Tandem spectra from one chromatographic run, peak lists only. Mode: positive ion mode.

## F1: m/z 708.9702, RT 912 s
strong (>30%): 607.363 663.422 664.352
medium (5-30%): 552.281 608.355
weak (<5%): 551.316

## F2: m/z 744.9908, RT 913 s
strong (>30%): 663.384 664.397
medium (5-30%): 607.306 608.339 665.396

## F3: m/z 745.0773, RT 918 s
strong (>30%): 663.390 664.348
medium (5-30%): 607.285 608.496 663.877 665.472
weak (<5%): 499.210 532.197 662.991

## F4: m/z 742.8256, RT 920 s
strong (>30%): 607.309 608.303 663.422 664.370
medium (5-30%): 499.273 552.319 675.306 722.334
weak (<5%): 283.085 409.929 551.277

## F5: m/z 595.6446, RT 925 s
strong (>30%): 327.099 367.145 547.308 550.522 578.267 578.936 579.387
medium (5-30%): 339.109 386.897 450.366 519.355 547.514 554.116 563.678 576.553 577.339 579.723 579.932

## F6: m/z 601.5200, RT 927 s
strong (>30%): 349.045 349.996
medium (5-30%): 304.113 304.272 308.849 312.023 415.017 459.175 460.173 471.075 503.522 509.180 582.345 583.516 599.324 599.516

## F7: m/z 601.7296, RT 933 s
strong (>30%): 349.022
medium (5-30%): 264.773 350.004 415.092 415.803 459.201 542.309 599.398
weak (<5%): 227.866 335.116 414.303 583.435 583.993

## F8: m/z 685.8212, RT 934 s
strong (>30%): 186.772 356.952 440.928 471.178 520.365 541.272 615.264 616.396 617.582 640.291 641.557 656.428 665.480 667.554 668.303 683.524
medium (5-30%): 431.210 641.178

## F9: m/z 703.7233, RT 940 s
strong (>30%): 389.067 420.030 569.300 570.323 685.573
medium (5-30%): 298.803 390.038 418.745 418.990 447.272 475.084 489.147 497.147 503.111 545.366 673.471 686.277 701.617

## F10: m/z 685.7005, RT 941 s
strong (>30%): 301.772 366.086 420.211 455.054 458.147 615.339 640.377 653.367 667.473 668.060 668.489
medium (5-30%): 435.053 489.148 531.398 545.209 546.553 639.429 664.304

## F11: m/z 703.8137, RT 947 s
strong (>30%): 388.945 436.981 465.209 471.086 501.428 503.133 570.323 574.274 575.398 635.742 701.459
medium (5-30%): 419.032 446.179 457.179 459.084 478.084 643.491 701.674

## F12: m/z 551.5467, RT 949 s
strong (>30%): 182.959 298.252 327.116 361.959 390.897 415.147 452.273 503.272 534.272 549.284
medium (5-30%): 159.149 256.991 271.022 378.119 479.085 505.178 531.336 542.584

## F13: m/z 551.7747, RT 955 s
strong (>30%): 215.178 257.897 298.341 346.865 366.119 411.272 490.240
medium (5-30%): 200.053 237.959 255.990 298.117 376.115 405.334 436.241 439.084 478.116 483.928 507.243

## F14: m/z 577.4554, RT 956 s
strong (>30%): 413.234 575.389
medium (5-30%): 255.021 283.053 310.167 393.060 407.022 418.303 446.943 448.077 450.053 493.834 494.397 558.184 558.897 559.240 562.091 564.209

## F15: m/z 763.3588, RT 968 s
strong (>30%): 682.353
medium (5-30%): 663.378 664.241 664.440 681.442 682.607 683.297 706.928 752.584
weak (<5%): 289.303 469.086 614.490 643.367 665.396

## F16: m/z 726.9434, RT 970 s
strong (>30%): 681.386 682.437
medium (5-30%): 543.293 547.266 561.154 662.968 663.496 681.014 682.169 724.566

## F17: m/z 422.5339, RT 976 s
strong (>30%): 336.085 337.043
medium (5-30%): 134.038 135.025 148.025 322.103 323.129 337.228 350.045 351.090 353.430
weak (<5%): 295.939 365.060

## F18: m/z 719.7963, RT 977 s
strong (>30%): 296.147 577.492 640.298 672.330 673.231 674.304 698.522
medium (5-30%): 210.959 323.928 426.146 465.365 599.441 675.459 683.209 685.459 689.779 690.491 702.647

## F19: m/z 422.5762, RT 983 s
strong (>30%): 336.098
medium (5-30%): 148.067 336.966 337.174 350.236 351.224
weak (<5%): 322.111

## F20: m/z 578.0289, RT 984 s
strong (>30%): 296.928 394.115 521.272 559.017 559.235 560.804 576.209
medium (5-30%): 348.897 352.989 354.704 363.989 405.022 416.176 444.085 479.302 508.240 511.365 559.396

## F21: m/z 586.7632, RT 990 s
strong (>30%): 474.171 475.149 530.246 531.250

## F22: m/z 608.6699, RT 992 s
strong (>30%): 184.882 185.190 226.926 227.128 311.209 448.116 451.024 495.065 525.897 551.491 552.303 590.178 591.053 606.495
medium (5-30%): 213.928 261.210 299.299 379.053

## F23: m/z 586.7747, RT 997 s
strong (>30%): 474.130 475.155 530.254
medium (5-30%): 334.999 371.042 531.258 541.373
weak (<5%): 584.460

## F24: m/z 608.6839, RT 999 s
strong (>30%): 226.919 349.991 606.403
medium (5-30%): 271.022 345.022 354.758 396.928 399.440 414.147 442.959 495.084 507.865 509.991 541.397 545.366 548.525 591.366 592.491

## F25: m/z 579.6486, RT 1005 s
strong (>30%): 159.834 269.285 274.951 314.116 337.272 339.241 378.115 416.772 425.084 426.085 433.991 446.897 469.053 486.991 493.117 509.084 560.160 562.531

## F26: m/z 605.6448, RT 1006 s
strong (>30%): 255.115 269.209 317.022 350.003 350.868 483.400 501.240 549.334 563.428 586.250 603.242 603.474
medium (5-30%): 227.022 264.976 297.366 335.147 399.240 602.866

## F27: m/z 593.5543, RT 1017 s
strong (>30%): 339.065 574.273 575.147
medium (5-30%): 291.084 406.211 423.991 425.116 447.912 458.928 461.147 492.118 508.897 522.178 532.209 547.147 550.206 563.147 590.087

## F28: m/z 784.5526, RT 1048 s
strong (>30%): 599.386 703.367 706.302 754.116 766.272
medium (5-30%): 310.210 444.272 502.240 519.991 608.678 635.209 684.836 697.241 708.522 711.335 737.898 741.117 765.229

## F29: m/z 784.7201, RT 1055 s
strong (>30%): 599.503 601.488 602.304 615.584 694.366 727.772 749.428 755.835
medium (5-30%): 336.146 352.021 444.115 445.959 511.115 628.645 646.115 706.169 737.397 753.711

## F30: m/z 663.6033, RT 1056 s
strong (>30%): 551.234 607.301
medium (5-30%): 335.999 495.127 496.090 496.269 549.135 550.211 552.103 552.321 608.262 645.409
weak (<5%): 337.022 448.904 622.523 649.178

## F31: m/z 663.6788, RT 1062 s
strong (>30%): 495.150 551.198 552.214 607.284 608.270
medium (5-30%): 235.959 335.891 336.993 440.023 496.211 528.272 548.365 549.139 551.506 605.397 607.825 647.054
weak (<5%): 567.960

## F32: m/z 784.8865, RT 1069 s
strong (>30%): 597.491 683.118 720.710 738.804
medium (5-30%): 361.803 594.958 725.579 726.742 739.459 756.428

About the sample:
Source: Fungi
Mass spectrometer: amaZon X
Preparation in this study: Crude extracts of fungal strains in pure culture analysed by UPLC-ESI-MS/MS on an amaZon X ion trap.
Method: UPLC-ESI-MS/MS, amaZon X
Setting: root endosphere isolate
Material: crude extract of pure fungal culture
Dataset: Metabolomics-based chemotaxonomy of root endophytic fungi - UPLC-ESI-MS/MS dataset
